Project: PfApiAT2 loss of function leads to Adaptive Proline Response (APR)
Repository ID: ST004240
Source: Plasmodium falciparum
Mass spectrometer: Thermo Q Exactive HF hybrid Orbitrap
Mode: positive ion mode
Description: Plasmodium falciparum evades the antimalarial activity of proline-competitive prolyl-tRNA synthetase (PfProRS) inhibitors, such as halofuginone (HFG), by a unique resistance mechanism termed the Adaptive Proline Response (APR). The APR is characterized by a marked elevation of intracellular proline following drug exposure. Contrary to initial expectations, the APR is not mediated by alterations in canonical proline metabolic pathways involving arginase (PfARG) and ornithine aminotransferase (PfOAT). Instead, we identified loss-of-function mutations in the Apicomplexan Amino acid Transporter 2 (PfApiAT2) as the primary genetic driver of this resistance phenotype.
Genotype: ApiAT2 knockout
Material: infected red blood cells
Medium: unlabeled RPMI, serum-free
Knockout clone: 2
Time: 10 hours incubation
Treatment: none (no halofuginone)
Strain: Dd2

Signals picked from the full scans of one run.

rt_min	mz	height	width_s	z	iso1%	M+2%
0.38	214.089	7.0e7	2	1	10	4
0.38	158.026	1.0e7	1	1	6	4
0.38	186.221	9.9e6	69	-	-	-
0.38	141.000	2.9e6	2	1	6	4
0.38	102.128	3.4e6	4	-	-	-
0.40	124.087	3.2e6	2	-	-	-
0.42	74.096	1.1e7	1	1	5	-
0.43	74.096	1.2e7	7	1	4	-
0.43	124.087	4.0e6	2	-	-	-
0.47	124.087	4.2e6	3	-	-	-
0.48	158.027	2.9e6	20	-	-	-
0.53	124.087	4.5e6	3	-	-	-
0.56	74.096	7.7e6	4	-	-	-
0.62	74.096	6.6e6	2	-	-	-
0.66	74.096	6.0e6	1	-	-	-
0.66	124.087	4.9e6	6	-	-	-
0.70	74.096	6.3e6	5	-	-	-
0.76	124.087	4.8e6	4	-	-	-
0.79	124.087	5.3e6	2	-	-	-
0.80	74.096	4.7e6	5	-	-	-
0.88	158.027	2.8e6	21	-	-	-
0.89	74.096	3.5e6	1	-	-	-
0.89	74.096	3.6e6	7	-	-	-
1.03	124.087	5.1e6	13	-	-	-
1.22	124.087	4.9e6	2	-	-	-
1.25	124.087	5.1e6	2	-	-	-
1.30	124.087	5.0e6	3	-	-	-
1.37	124.087	4.9e6	1	-	-	-
1.38	124.087	5.3e6	2	-	-	-
1.45	124.087	5.2e6	7	-	-	-
1.63	688.585	3.3e6	4	1	48	16
1.64	663.452	1.6e7	4	1	46	11
1.64	660.555	1.2e7	4	1	44	-
1.64	662.570	6.7e6	4	1	47	-
1.64	658.539	5.7e6	4	1	41	-
1.64	686.570	5.0e6	4	1	44	-
1.64	603.534	3.6e6	5	1	45	-
1.64	643.527	3.2e6	5	1	43	-
1.64	638.570	2.4e7	4	1	43	-
1.64	339.288	2.0e7	4	1	23	2
1.64	636.555	1.7e7	4	1	43	-
1.64	612.555	1.2e7	4	1	40	9
1.64	640.586	8.7e6	4	1	40	10
1.64	341.304	5.8e6	4	1	25	-
1.64	337.273	3.7e6	4	1	24	4
1.64	577.518	3.2e6	5	1	41	10
1.65	634.539	1.2e7	4	1	42	-
1.65	313.273	9.0e6	4	-	-	-
1.65	610.539	6.7e6	4	1	41	-
1.65	632.524	4.2e6	4	1	42	-
1.68	637.304	1.5e7	5	1	38	-
1.68	654.331	1.2e7	6	1	37	8
1.69	391.283	1.0e7	5	1	27	-
1.69	532.355	8.9e6	4	1	34	7
1.71	504.323	7.5e7	4	1	32	5
1.71	487.297	3.1e7	4	1	30	5
1.71	509.278	3.1e6	3	1	31	7
1.73	383.330	7.0e6	4	1	31	-
1.73	149.023	4.7e6	6	-	-	-
1.77	325.237	2.8e6	3	1	22	-
1.78	447.383	6.6e6	3	1	33	6
1.79	385.346	4.6e6	3	1	28	4
1.79	448.305	4.0e6	4	1	25	5
1.79	610.539	3.7e6	4	1	40	-
1.80	339.289	1.6e7	3	1	23	2
1.80	638.571	1.0e7	5	1	44	-
1.80	612.555	1.0e7	4	1	44	9
1.80	313.273	8.7e6	3	1	19	3
1.80	640.586	5.2e6	4	1	46	10
1.80	453.260	4.8e6	3	1	28	-
1.80	341.304	4.4e6	3	1	23	5
1.80	250.987	3.7e6	4	1	3	-
1.80	577.518	3.5e6	3	1	42	10
1.80	617.511	2.9e6	5	-	-	-
1.80	369.351	1.4e8	3	1	30	4
1.85	648.628	8.9e6	3	1	44	12
1.85	630.617	6.1e6	3	1	46	11
1.86	646.612	7.7e6	3	1	45	-
1.86	628.602	5.6e6	3	1	49	-
1.87	267.172	3.1e6	3	1	14	-
1.89	124.087	4.4e6	18	-	-	-
1.90	401.341	9.5e6	3	1	30	4
1.90	641.259	3.7e6	4	1	42	9
1.91	611.248	3.0e6	7	-	-	-
1.92	538.519	3.1e6	3	1	41	-
1.92	520.508	3.0e6	3	1	39	8
1.93	366.372	8.8e6	2	1	26	3
1.95	360.323	1.7e7	3	1	22	3
1.96	338.341	5.9e8	3	1	24	3
1.96	675.674	4.6e7	3	1	47	13
1.96	226.180	5.6e6	3	1	16	-
1.96	321.314	5.5e6	3	1	23	2
1.96	387.192	4.1e6	3	1	22	-
1.96	244.190	3.9e6	3	1	15	-
1.98	336.325	1.1e7	7	1	27	-
1.98	310.310	2.0e7	3	1	22	2
2.01	354.336	2.5e7	3	1	24	3
2.01	376.318	3.7e6	3	1	25	4
2.02	124.087	5.0e6	5	-	-	-
2.03	352.320	1.3e7	3	1	25	1
2.03	319.283	3.0e6	2	1	19	-
2.04	158.154	1.2e7	2	1	10	-
2.04	355.062	3.1e7	3	1	20	4
2.04	255.112	3.6e6	3	-	-	-
2.06	211.169	7.6e6	2	1	14	2
2.06	315.133	4.1e6	4	1	17	-
2.06	256.227	4.0e6	2	1	16	-
2.07	228.195	8.6e7	2	1	14	1
2.07	226.180	1.7e7	2	1	14	4
2.07	214.180	1.5e7	2	1	12	-
2.07	244.190	8.4e6	2	1	15	-
2.07	193.159	6.6e6	2	1	14	-
2.07	301.118	4.9e6	2	1	15	-
2.07	175.148	3.4e6	2	1	16	-
2.07	198.185	2.9e6	60	1	13	-
2.07	216.195	4.0e6	2	1	11	-
2.07	242.211	3.9e6	2	1	14	-
2.07	328.320	3.5e6	2	1	22	-
2.10	158.027	5.4e6	11	-	-	-
2.16	124.087	3.5e6	1	-	-	-
2.17	334.310	7.4e7	8	1	24	3
2.17	202.216	3.7e6	8	1	12	-
2.18	186.221	8.1e7	9	1	13	1
2.18	124.087	3.7e6	2	-	-	-
2.29	124.087	5.4e6	7	-	-	-
2.33	124.087	6.0e6	3	1	6	-
2.37	504.323	2.8e6	6	1	32	6
2.37	124.087	5.8e6	4	-	-	-
2.43	228.195	2.9e7	3	1	14	1
2.44	214.180	6.8e6	3	1	14	-
2.44	226.180	6.9e6	3	1	13	-
2.44	244.190	3.7e6	3	1	14	-
2.55	124.087	5.4e6	10	-	-	-
2.79	124.087	5.8e6	14	-	-	-
2.79	250.987	3.5e6	45	-	-	-
2.80	158.027	3.3e6	40	-	-	-
2.82	355.063	3.6e6	8	-	-	-
2.88	124.087	4.5e6	1	-	-	-
2.91	616.175	8.7e7	22	1	40	-
2.91	669.179	3.3e7	23	1	41	34
2.91	652.152	1.0e7	24	1	37	32
2.91	124.087	4.8e6	2	-	-	-
2.91	614.180	5.4e6	22	1	38	-
2.93	124.087	3.8e6	2	-	-	-
2.98	618.181	7.6e6	22	-	-	-
3.05	124.087	3.9e6	2	-	-	-
3.13	124.087	4.9e6	1	-	-	-
3.26	124.087	5.3e6	7	-	-	-
3.32	124.087	5.4e6	3	-	-	-
3.33	113.035	3.2e6	10	-	-	-
3.35	124.087	5.5e6	3	-	-	-
3.39	124.087	5.1e6	1	-	-	-
3.43	124.087	5.6e6	2	-	-	-
3.46	124.087	5.0e6	2	-	-	-
3.56	158.027	3.6e6	42	-	-	-
3.61	80.049	4.5e6	2	-	-	-
3.62	80.049	6.9e6	1	-	-	-
3.65	80.049	1.0e7	2	-	-	-
3.70	80.049	1.4e7	3	-	-	-
3.71	124.087	3.3e6	1	-	-	-
3.72	80.049	1.3e7	3	-	-	-
3.73	124.087	3.7e6	2	-	-	-
3.74	80.049	1.3e7	1	1	5	-
3.74	678.175	3.3e6	12	1	41	11
3.77	158.027	3.8e6	9	-	-	-
3.78	124.087	4.2e6	2	-	-	-
3.80	123.055	5.1e6	12	-	-	-
3.84	124.087	4.7e6	7	-	-	-
3.84	158.027	3.8e6	4	-	-	-
3.86	80.049	3.8e6	3	-	-	-
3.91	124.087	4.5e6	2	-	-	-
3.92	158.027	4.1e6	7	-	-	-
3.95	124.087	4.7e6	2	-	-	-
3.96	123.056	3.0e6	2	-	-	-
3.96	664.196	5.6e6	8	1	43	11
4.07	158.027	3.9e6	5	-	-	-
4.08	124.087	4.3e6	5	-	-	-
4.13	124.087	4.0e6	3	-	-	-
4.19	124.087	4.5e6	11	-	-	-
4.23	616.175	4.7e6	18	1	40	10
4.32	195.122	4.6e6	13	1	10	-
4.36	108.081	3.9e6	29	-	-	-
4.37	124.087	3.7e6	1	-	-	-
4.41	108.081	4.4e6	4	-	-	-
4.41	124.087	3.5e6	3	-	-	-
4.50	130.159	1.2e7	21	-	-	-
4.54	108.081	5.1e6	9	-	-	-
4.56	108.081	4.3e6	2	-	-	-
4.59	158.027	6.7e6	54	-	-	-
4.64	108.081	4.8e6	2	-	-	-
4.66	334.310	3.8e8	13	1	25	-
4.66	108.081	4.6e6	3	-	-	-
4.68	336.316	1.1e7	12	1	7	-
4.72	108.081	5.2e6	2	-	-	-
4.73	202.216	1.6e7	15	1	12	-
4.73	186.221	6.6e8	12	1	13	1
4.73	130.159	2.8e7	11	-	-	-
4.73	108.081	5.7e6	2	-	-	-
4.75	134.045	5.0e6	1	-	-	-
4.79	316.320	2.9e6	6	1	21	-
4.79	334.310	1.4e7	1	1	21	-
4.80	284.331	1.1e8	8	1	21	2
4.80	130.159	4.5e7	3	1	8	-
4.80	288.289	1.7e7	5	1	19	-
4.80	134.045	1.5e7	6	-	-	-
4.81	177.050	8.3e6	6	1	6	-
4.82	258.279	8.3e6	8	-	-	-
4.85	150.055	1.1e7	8	1	9	-
4.85	168.065	1.1e7	7	1	8	-
4.89	108.081	7.7e6	10	-	-	-
4.89	74.096	2.9e6	2	-	-	-
4.93	138.049	1.5e7	6	1	2	-
4.93	138.042	3.7e6	4	-	-	-
4.95	603.534	3.6e7	3	1	43	-
4.95	577.518	3.5e7	3	1	41	9
4.95	601.519	1.5e7	3	1	43	-
4.95	605.550	1.5e7	3	1	40	8
4.95	575.503	1.2e7	3	1	45	-
4.95	599.503	6.5e6	3	1	41	-
4.95	625.518	5.1e6	3	1	49	-
4.95	627.533	4.4e6	3	1	41	-
4.95	792.573	4.4e6	3	1	45	-
4.95	766.557	2.9e6	3	1	43	13
4.96	137.046	2.5e8	6	-	-	-
4.96	138.042	3.7e6	3	1	6	-
4.96	669.179	3.4e6	2	1	39	30
4.99	74.096	4.9e6	5	1	5	-
5.01	616.175	3.5e7	6	1	41	9
5.05	697.210	4.7e6	6	1	41	33
5.05	186.221	1.2e7	2	1	12	-
5.06	158.027	5.3e6	6	-	-	-
5.10	74.096	3.6e6	5	-	-	-
5.13	74.096	3.1e6	1	-	-	-
5.13	158.027	5.2e6	2	-	-	-
5.13	141.958	4.2e6	1	-	-	-
5.13	182.985	3.9e6	1	1	5	12
5.14	74.096	3.1e6	1	-	-	-
5.17	158.027	5.3e6	1	-	-	-
5.17	137.046	3.8e6	2	-	-	-
5.19	158.027	5.2e6	3	-	-	-
5.19	74.096	2.9e6	3	-	-	-
5.21	137.046	3.2e6	3	-	-	-
5.22	334.310	2.7e7	1	1	23	3
5.22	284.331	4.9e6	1	1	20	-
5.26	158.027	5.1e6	3	-	-	-
5.27	182.985	7.8e6	1	1	4	12
5.27	141.958	6.3e6	1	1	3	5
5.27	98.512	4.0e6	1	-	-	-
5.27	74.096	2.9e6	12	-	-	-
5.27	334.310	1.6e7	1	1	24	3
5.27	284.331	3.3e6	1	1	21	-
5.29	186.221	9.4e6	1	1	13	1
5.38	182.985	3.9e6	4	1	4	15
5.38	141.958	3.5e6	2	1	3	9
5.44	334.310	4.4e6	1	-	-	-
5.44	776.557	4.1e6	3	1	46	-
5.46	158.027	5.0e6	1	-	-	-
5.46	778.572	4.3e6	4	1	49	-
5.47	752.556	1.7e7	4	1	47	12
5.47	780.588	4.1e6	4	1	49	14
5.47	750.541	7.4e6	4	1	48	-
5.50	724.526	7.9e6	3	1	45	-
5.52	768.551	1.3e7	3	1	47	-
5.52	794.567	5.0e6	3	1	48	26
5.52	152.056	2.4e7	6	-	-	-
5.52	766.536	1.1e7	5	1	46	-
5.53	764.520	4.3e6	3	1	51	-
5.55	740.521	1.3e7	4	1	45	-
5.56	738.505	5.7e6	3	1	44	-
5.58	744.552	1.7e7	3	1	45	-
5.58	742.536	1.1e7	3	1	43	-
5.58	746.567	8.8e6	3	1	44	12
5.62	718.536	3.3e7	4	1	41	10
5.62	716.521	1.9e7	4	1	44	-
5.64	334.310	1.3e8	4	1	24	3
5.64	714.505	8.1e6	3	1	43	-
5.65	690.505	5.8e6	3	1	40	10
5.67	332.331	9.1e6	4	1	23	-
5.68	616.175	1.4e7	10	1	39	9
5.71	304.299	6.1e6	5	1	25	3
5.72	202.216	6.3e6	6	1	13	-
5.72	788.541	3.9e6	5	1	48	-
5.74	182.985	3.6e6	2	-	-	-
5.75	334.310	2.3e8	4	1	24	3
5.75	141.958	3.6e6	2	-	-	-
5.78	186.221	3.2e8	6	1	13	1
5.78	300.289	8.8e6	6	-	-	-
5.78	368.424	7.5e6	4	1	27	-
5.78	407.412	5.3e6	1	1	21	29
5.82	358.367	1.7e7	5	1	23	3
5.83	124.087	3.1e6	5	-	-	-
5.86	284.330	6.3e7	11	1	21	-
5.86	288.289	1.0e7	11	-	-	-
5.86	258.279	6.5e6	14	1	17	-
5.86	242.284	5.2e6	4	1	15	1
5.88	124.087	3.0e6	5	-	-	-
5.88	202.216	8.2e6	7	1	12	1
5.90	430.388	1.3e7	4	1	27	4
5.91	144.982	1.1e7	3	1	4	44
5.91	428.372	2.9e6	5	-	-	-
5.92	407.412	4.3e6	3	1	24	30
5.92	158.027	5.9e6	38	-	-	-
5.94	186.221	3.2e8	9	1	13	1
5.94	230.247	4.8e6	4	1	14	-
5.94	214.253	2.9e7	5	1	14	1
5.95	402.357	9.0e6	5	1	26	-
6.01	112.051	4.4e6	3	1	4	-
6.03	288.289	9.7e6	5	-	-	-
6.03	124.087	3.1e6	10	-	-	-
6.06	130.159	1.2e8	7	1	9	-
6.10	228.268	2.6e7	4	1	16	1
6.13	144.982	1.2e7	2	-	-	-
6.14	112.051	5.0e6	5	1	5	-
6.14	144.982	1.2e7	1	1	4	45
6.16	124.087	3.1e6	4	-	-	-
6.16	74.096	3.8e6	15	-	-	-
6.17	144.982	8.3e6	1	-	-	-
6.19	74.096	3.7e6	1	-	-	-
6.19	144.982	6.1e6	1	-	-	-
6.20	369.383	4.2e6	3	1	24	4
6.20	158.027	5.2e6	9	-	-	-
6.25	124.087	3.0e6	2	-	-	-
6.26	158.027	4.9e6	2	-	-	-
6.29	124.087	2.9e6	2	-	-	-
6.30	74.096	4.2e6	1	-	-	-
6.31	74.096	3.9e6	2	-	-	-
6.32	158.027	5.2e6	3	-	-	-
6.32	124.087	2.9e6	1	-	-	-
6.33	124.087	3.2e6	2	-	-	-
6.33	158.027	4.7e6	2	-	-	-
6.35	74.096	4.2e6	2	-	-	-
6.37	124.087	3.6e6	1	-	-	-
6.38	74.096	4.5e6	3	-	-	-
6.39	158.027	5.3e6	7	-	-	-
6.41	124.087	4.0e6	2	-	-	-
6.46	74.096	4.8e6	2	-	-	-
6.47	124.087	6.3e6	4	-	-	-
6.52	124.087	6.4e6	2	-	-	-
6.52	74.096	5.1e6	5	-	-	-
6.52	158.027	5.2e6	18	-	-	-
6.59	766.572	5.9e6	3	1	45	-
6.64	782.567	4.0e7	3	1	49	-
6.64	205.097	3.5e6	3	1	13	-
6.64	188.070	2.9e6	3	1	13	-
6.64	780.552	1.1e7	3	1	51	-
6.65	744.588	4.4e6	3	1	44	-
6.66	428.372	8.6e6	4	1	30	4
6.68	788.613	1.2e8	4	1	46	13
6.68	786.598	8.0e7	4	1	49	-
6.68	87.623	5.8e6	3	-	-	-
6.68	87.399	3.9e6	2	-	-	-
6.68	784.582	3.2e7	5	1	48	-
6.69	426.357	3.8e6	3	1	31	-
6.70	774.598	1.2e7	3	1	47	13
6.70	772.583	3.4e6	4	1	47	-
6.71	84.508	1.2e7	3	-	-	-
6.72	84.619	5.7e6	2	-	-	-
6.73	760.582	2.5e8	5	1	46	12
6.73	84.508	1.2e7	3	-	-	-
6.73	84.619	5.5e6	3	-	-	-
6.74	84.284	3.2e6	2	-	-	-
6.74	84.507	4.1e6	3	-	-	-
6.75	758.567	6.8e7	4	1	47	-
6.75	763.594	6.6e6	5	1	19	4
6.75	756.551	1.2e7	4	1	50	-
6.76	746.569	1.7e7	3	1	43	-
6.77	732.552	5.6e7	3	-	-	-
6.77	748.581	5.8e6	3	1	48	9
6.78	734.568	1.3e8	3	1	44	10
6.78	733.556	2.4e7	3	-	-	-
6.78	730.537	8.0e6	3	1	45	-
6.78	81.617	6.2e6	2	-	-	-
6.78	400.341	8.8e6	3	1	27	3
6.80	81.617	3.1e6	1	-	-	-
6.80	720.553	1.2e7	3	1	42	10
6.80	704.521	3.5e6	3	1	40	-
6.81	706.536	2.4e7	3	1	43	10
6.82	74.096	6.8e6	3	-	-	-
6.83	158.027	4.3e6	2	-	-	-
6.84	260.106	6.9e6	4	1	10	5
6.84	166.086	5.7e6	2	-	-	-
6.84	128.131	3.7e6	1	-	-	-
6.86	166.086	7.5e6	2	1	10	-
6.86	124.087	4.2e6	5	-	-	-
6.86	120.081	3.7e6	3	1	8	-
6.87	128.131	8.1e6	2	1	7	-
6.88	174.136	2.4e7	4	1	9	-
6.88	158.027	4.4e6	3	-	-	-
6.88	124.087	3.9e6	2	-	-	-
6.90	334.310	8.2e6	30	1	22	-
6.91	158.027	4.4e6	2	-	-	-
6.93	74.096	1.0e7	2	-	-	-
6.94	158.027	4.8e6	1	-	-	-
6.95	138.127	1.4e7	5	1	10	-
6.95	101.071	3.0e6	6	1	5	-
6.96	146.165	1.7e7	11	1	8	-
6.97	186.221	5.0e7	31	1	13	1
6.97	74.096	1.1e7	2	1	5	-
6.97	182.081	4.4e6	4	1	9	-
6.97	203.223	5.0e6	10	-	-	-
